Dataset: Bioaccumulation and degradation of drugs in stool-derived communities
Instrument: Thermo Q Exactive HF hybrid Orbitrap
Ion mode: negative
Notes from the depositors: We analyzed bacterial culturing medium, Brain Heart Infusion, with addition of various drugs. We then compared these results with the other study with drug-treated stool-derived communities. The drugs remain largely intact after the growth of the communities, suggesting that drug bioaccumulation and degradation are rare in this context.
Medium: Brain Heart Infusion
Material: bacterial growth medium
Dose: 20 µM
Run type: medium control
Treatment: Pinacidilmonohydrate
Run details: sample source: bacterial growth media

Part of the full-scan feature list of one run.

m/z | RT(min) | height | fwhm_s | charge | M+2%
393.152 | 2.67 | 2.7e5 | 2 | - | -
243.018 | 2.67 | 2.6e5 | 3 | - | -
476.236 | 2.67 | 2.6e5 | 3 | - | -
246.111 | 2.67 | 2.5e5 | 5 | - | -
302.561 | 2.67 | 2.3e5 | 5 | - | -
398.204 | 2.67 | 2.0e5 | 5 | - | -
394.162 | 2.67 | 1.3e5 | 3 | - | -
345.104 | 2.68 | 1.6e6 | 2 | - | -
504.148 | 2.68 | 1.5e6 | 2 | 1 | -
525.232 | 2.68 | 1.2e6 | 2 | - | -
279.099 | 2.68 | 9.8e5 | 3 | - | -
470.152 | 2.68 | 9.1e5 | 3 | - | -
191.055 | 2.68 | 7.4e5 | 4 | - | -
155.046 | 2.68 | 7.3e5 | 3 | - | -
446.142 | 2.68 | 6.5e5 | 2 | - | -
298.070 | 2.68 | 5.3e5 | 2 | - | -
484.216 | 2.68 | 5.3e5 | 2 | - | -
289.141 | 2.68 | 5.1e5 | 3 | - | -
284.136 | 2.68 | 5.0e5 | 3 | - | -
272.078 | 2.68 | 3.7e5 | 2 | - | -
529.264 | 2.68 | 3.3e5 | 2 | - | -
385.173 | 2.68 | 3.1e5 | 2 | - | -
234.062 | 2.68 | 2.9e5 | 5 | - | -
283.152 | 2.68 | 2.9e5 | 2 | - | -
335.110 | 2.68 | 2.7e5 | 2 | - | -
486.258 | 2.68 | 2.4e5 | 3 | - | -
347.109 | 2.68 | 2.2e5 | 3 | - | -
225.007 | 2.68 | 1.7e5 | 7 | - | -
390.188 | 2.68 | 1.7e5 | 3 | - | -
502.252 | 2.68 | 1.6e5 | 7 | - | -
498.256 | 2.68 | 1.5e5 | 3 | - | -
134.894 | 2.68 | 1.5e5 | 4 | - | -
100.933 | 2.68 | 1.5e6 | 9 | - | -
263.071 | 2.68 | 1.3e6 | 2 | - | -
544.263 | 2.68 | 8.4e5 | 2 | - | -
183.974 | 2.68 | 2.8e5 | 2 | - | -
744.342 | 2.68 | 2.7e5 | 2 | - | -
317.045 | 2.68 | 2.2e5 | 2 | - | -
61.033 | 2.68 | 1.6e5 | 3 | - | -
226.120 | 2.68 | 1.6e5 | 3 | - | -
